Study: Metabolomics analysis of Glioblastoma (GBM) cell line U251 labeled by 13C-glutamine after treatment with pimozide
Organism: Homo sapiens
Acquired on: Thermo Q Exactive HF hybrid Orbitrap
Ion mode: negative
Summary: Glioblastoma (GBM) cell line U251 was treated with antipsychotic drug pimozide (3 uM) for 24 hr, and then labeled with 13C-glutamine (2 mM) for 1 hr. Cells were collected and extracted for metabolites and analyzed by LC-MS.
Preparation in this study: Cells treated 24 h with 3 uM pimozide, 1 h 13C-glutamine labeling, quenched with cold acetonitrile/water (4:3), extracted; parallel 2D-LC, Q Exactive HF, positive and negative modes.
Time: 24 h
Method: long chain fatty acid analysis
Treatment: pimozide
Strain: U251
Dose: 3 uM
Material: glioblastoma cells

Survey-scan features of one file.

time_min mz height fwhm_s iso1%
14.00 597.511 8.6e4 4 39
14.01 265.217 5.6e4 3 -
14.02 419.320 6.2e4 3 -
14.03 277.217 2.8e5 4 23
14.03 405.305 7.0e4 4 -
14.03 439.307 2.6e5 3 29
14.04 299.223 1.2e5 4 -
14.05 353.307 1.7e5 4 26
14.06 722.463 2.0e5 11 -
14.06 736.479 1.1e5 11 -
14.06 576.332 1.0e5 18 44
14.07 574.353 9.8e4 3 -
14.07 560.334 1.7e5 3 30
14.07 435.349 1.6e5 3 27
14.07 534.356 1.4e5 3 35
14.07 723.467 8.9e4 11 28
14.08 409.236 1.6e5 3 26
14.08 537.320 1.1e5 10 -
14.08 592.271 6.4e4 3 -
14.08 395.221 2.5e5 3 27
14.08 283.244 8.4e4 3 -
14.08 357.173 6.5e4 3 -
14.09 341.270 1.6e5 3 24
14.10 497.288 8.6e4 14 31
14.11 594.415 3.6e5 3 35
14.11 447.311 6.1e4 3 38
14.11 662.401 5.7e4 3 -
14.12 350.176 1.1e5 3 -
14.12 458.350 2.7e5 5 30
14.12 451.320 1.8e5 4 -
14.12 422.962 1.5e5 38 -
14.12 418.969 1.0e5 37 -
14.12 623.413 8.9e4 3 32
14.12 453.318 6.6e4 4 -
14.12 362.200 1.4e5 3 -
14.13 457.317 1.4e5 3 21
14.13 636.426 1.2e5 3 39
14.13 420.966 2.0e5 37 -
14.13 463.355 1.5e5 4 -
14.13 424.959 6.7e4 19 -
14.14 365.141 1.2e5 3 26
14.14 672.426 3.5e5 3 42
14.14 686.443 1.8e5 3 39
14.14 508.305 3.5e5 5 28
14.14 585.365 6.7e4 3 40
14.15 651.353 1.2e5 6 36
14.16 654.305 1.0e5 5 25
14.16 571.349 6.0e4 3 -
14.17 653.302 2.8e5 6 -
14.17 386.328 3.8e5 3 25
14.17 369.313 6.0e4 3 -
14.18 648.427 1.3e5 3 -
14.18 662.443 5.9e4 2 -
14.19 422.291 7.6e4 3 -
14.19 373.275 5.7e4 3 -
14.19 607.473 9.9e4 2 -
14.19 388.211 5.6e4 3 -
14.19 443.301 1.2e5 3 -
14.19 386.239 7.7e4 3 -
14.19 349.239 7.0e4 3 -
14.19 675.354 6.2e4 5 -
14.20 385.236 2.9e5 3 -
14.20 372.224 1.2e5 3 22
14.20 629.457 5.7e4 2 57
14.20 453.224 9.8e4 3 -
14.20 306.242 5.6e4 3 -
14.21 659.527 3.1e5 3 48
14.21 403.159 1.2e5 3 -
14.21 522.321 1.0e5 5 -
14.21 439.343 5.9e4 3 -
14.22 485.282 1.3e5 5 -
14.22 419.320 9.4e4 4 -
14.22 405.304 9.9e4 5 -
14.22 636.530 7.0e4 3 43
14.22 562.324 8.4e4 4 -
14.22 404.301 8.6e4 3 -
14.23 635.527 1.7e5 3 -
14.23 353.306 9.4e4 6 -
14.23 561.321 2.3e5 5 -
14.23 347.221 1.1e5 4 23
14.24 325.239 9.4e4 5 23
14.24 361.237 6.7e4 5 -
14.25 465.323 3.5e5 3 -
14.25 283.246 9.1e4 3 -
14.25 608.430 6.6e4 3 45
14.26 466.326 1.1e5 3 -
14.31 457.317 1.3e5 3 26
14.31 473.349 1.9e5 5 30
14.31 313.239 6.8e4 5 -
14.31 459.333 3.1e5 5 28
14.31 651.353 2.3e5 6 -
14.32 469.284 2.7e5 7 25
14.32 349.275 2.6e5 3 27
14.32 652.357 8.7e4 6 -
14.35 518.362 7.5e4 4 32
14.36 340.286 2.1e5 3 22
14.37 353.217 6.2e4 13 -
14.38 560.373 1.0e5 3 -
14.39 393.265 1.7e5 3 27
14.39 509.432 1.4e5 3 36
14.39 407.280 7.9e4 3 29
14.40 452.310 2.1e5 3 -
14.40 458.422 1.1e5 4 31
14.40 448.308 7.8e4 3 -
14.40 472.438 8.3e4 4 34
14.41 453.316 6.0e4 5 -
14.41 422.328 1.2e5 3 25
14.41 441.279 6.5e4 4 -
14.42 662.442 3.5e5 3 -
14.42 436.344 5.9e4 3 -
14.42 685.544 8.0e4 2 45
14.43 369.301 1.7e5 3 -
14.43 663.446 1.4e5 3 -
14.44 559.474 3.6e5 2 39
14.44 650.369 1.1e5 7 -
14.44 285.253 9.0e4 3 -
14.44 283.246 1.8e5 3 19
14.44 364.210 7.1e4 3 -
14.44 581.455 1.4e5 2 42
14.44 472.270 6.0e4 5 -
14.45 429.224 1.2e5 4 25
14.45 255.026 8.0e4 9 -
14.45 379.159 3.2e5 2 29
14.45 471.267 2.0e5 5 -
14.45 441.213 1.5e5 3 34
14.45 749.483 1.0e5 9 -
14.45 418.214 9.2e4 20 -
14.45 313.239 8.7e4 4 -
14.45 439.309 5.9e4 2 -
14.45 762.494 1.3e5 8 40
14.45 751.408 8.8e4 8 -
14.46 415.214 1.3e5 3 -
14.46 748.480 2.4e5 9 -
14.46 537.320 1.4e5 7 -
14.46 422.274 1.4e5 3 35
14.46 273.134 7.4e4 5 -
14.46 247.207 6.6e4 5 -
14.46 367.231 1.4e5 22 -
14.46 427.307 1.2e5 3 29
14.46 434.979 7.1e4 11 -
14.46 417.211 3.1e5 21 -
14.46 376.315 1.3e5 3 24
14.46 335.221 8.1e4 3 -
14.46 398.213 7.2e4 3 -
14.46 255.088 7.0e4 4 -
14.46 639.577 6.0e4 2 -
14.46 436.976 5.6e4 10 -
14.46 349.238 5.6e4 3 -
14.46 351.267 8.3e4 2 -
14.46 257.103 8.1e4 5 -
14.46 245.103 7.7e4 4 -
14.46 362.299 6.0e4 3 -
14.47 196.026 1.7e5 4 -
14.47 259.119 7.4e4 5 -
14.47 211.098 6.1e4 4 -
14.47 513.310 2.8e5 4 31
14.47 361.296 2.4e5 3 -
14.47 449.349 1.8e5 3 28
14.47 463.365 1.3e5 3 27
14.47 441.321 8.1e4 3 -
14.47 315.145 5.7e4 5 -
14.49 671.418 9.9e4 3 44
14.49 306.208 8.8e4 5 -
14.50 411.252 6.7e4 3 -
14.50 397.237 1.0e5 3 23
14.52 722.462 8.1e4 7 40
14.52 432.339 7.1e4 3 -
14.52 409.333 8.9e4 6 33
14.53 430.333 9.5e4 3 -
14.53 431.336 9.2e4 3 -
14.54 677.371 8.2e4 5 37
14.54 440.284 8.7e4 6 34
14.56 607.422 1.8e5 3 43
14.56 329.270 7.6e4 4 20
14.56 390.301 5.6e4 3 25
14.56 593.407 2.8e5 3 39
14.56 585.366 8.9e4 3 -
14.57 351.291 8.0e4 4 25
14.57 291.233 5.7e4 4 -
14.58 347.221 7.2e4 4 22
14.59 373.297 1.1e5 4 25
14.59 564.345 8.1e4 3 32
14.59 571.349 5.7e4 3 41
14.59 359.281 5.6e4 4 28
14.59 398.328 5.9e4 4 24
14.61 557.337 8.3e4 7 -
14.61 439.307 7.0e4 3 -
14.62 453.360 1.1e5 3 34
14.63 327.254 9.6e4 4 23
14.63 344.979 7.1e4 15 -
14.63 247.207 8.6e4 6 21
14.64 557.277 1.6e5 3 45
14.64 781.997 3.2e5 3 21
14.64 427.307 1.7e5 4 28
14.64 276.992 1.6e5 119 -
14.64 441.323 1.3e5 4 33
14.64 283.228 1.2e5 3 20
14.64 358.995 1.0e5 103 -
14.64 262.976 7.9e4 16 -
14.65 269.249 7.0e4 4 -
